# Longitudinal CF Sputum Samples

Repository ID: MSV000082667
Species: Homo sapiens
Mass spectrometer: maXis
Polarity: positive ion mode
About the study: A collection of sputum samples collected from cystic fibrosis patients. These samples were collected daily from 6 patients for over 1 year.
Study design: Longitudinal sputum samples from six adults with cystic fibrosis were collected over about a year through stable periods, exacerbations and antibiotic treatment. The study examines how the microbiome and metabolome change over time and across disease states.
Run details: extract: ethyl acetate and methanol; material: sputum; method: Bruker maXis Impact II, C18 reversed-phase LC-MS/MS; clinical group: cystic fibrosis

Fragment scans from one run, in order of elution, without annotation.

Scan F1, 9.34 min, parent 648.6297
strong (>30%): 184.072 264.269
medium (5-30%): 86.099 98.993 109.066 111.083 252.266 265.275 266.273 282.282 284.285 306.327 351.146
weak (<5%): 95.080 168.115 170.156 185.072 291.126

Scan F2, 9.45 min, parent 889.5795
strong (>30%): 184.073 341.304 627.536 628.539 629.552 630.556
medium (5-30%): 95.086 146.969 176.149 186.137 265.138 269.230 283.015 345.258 411.222 600.397 629.624 631.565

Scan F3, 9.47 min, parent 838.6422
strong (>30%): 184.073
medium (5-30%): 185.076 361.272 363.285 652.605 653.551 776.591 778.604 835.661 836.648
weak (<5%): 203.173 577.517 652.528 653.610 655.483 655.570 695.630 777.586

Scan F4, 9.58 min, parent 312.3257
strong (>30%): 312.328
medium (5-30%): 83.085 97.076 102.091 105.040 116.107 121.099 123.079 130.119 138.103 149.102 181.085 198.955 228.236 284.285

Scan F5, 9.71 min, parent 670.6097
strong (>30%): 670.609
medium (5-30%): 110.068 122.067 138.054 139.071 151.142 173.071 184.071 197.079 212.096 264.272 294.251 295.121 309.135 324.217 335.212 409.229 519.377

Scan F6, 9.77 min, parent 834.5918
strong (>30%): 184.073 236.237 264.268 492.476
medium (5-30%): 185.074 237.240 265.272 282.278 361.269 462.462 474.468 475.466 476.472 493.478 816.581 817.590
weak (<5%): 224.236 494.484

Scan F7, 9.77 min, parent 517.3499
strong (>30%): 517.347
medium (5-30%): 211.096 249.065 361.192 376.337 417.254 515.404
weak (<5%): 95.089 113.060 123.119 136.089 137.006 165.057 176.989 305.131 329.283 405.325 467.228

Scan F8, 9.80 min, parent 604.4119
strong (>30%): 361.190 417.253 473.316
medium (5-30%): 120.086 143.081 174.115 181.050 181.121 185.034 249.148 305.131 362.197 363.188 418.260 474.317 601.497 602.499
weak (<5%): 306.127

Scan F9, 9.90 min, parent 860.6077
strong (>30%): 184.073 518.492
medium (5-30%): 185.078 262.253 263.254 500.482 519.498 842.599 856.719 857.715
weak (<5%): 186.079 280.263 389.311 488.478 501.484 520.502 843.593 858.721

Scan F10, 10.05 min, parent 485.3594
strong (>30%): 263.084 319.143 375.208 485.358
medium (5-30%): 109.102 221.119 320.146 376.212 382.351 431.266
weak (<5%): 125.097 132.104 139.078 147.114 235.135 334.339 380.346 483.349

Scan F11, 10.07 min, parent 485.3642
strong (>30%): 326.287 485.361
medium (5-30%): 109.103 116.054 172.081 268.299 283.246 292.308 309.258 319.143 327.297 328.282 336.361 375.208 376.205 382.364 383.367 468.364

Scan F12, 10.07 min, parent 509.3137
strong (>30%): 509.311
medium (5-30%): 109.103 122.096 123.053 123.085 127.074 249.223 255.123 278.178 295.095 311.306 322.117 335.283 353.118 379.218 405.228 463.260 463.378
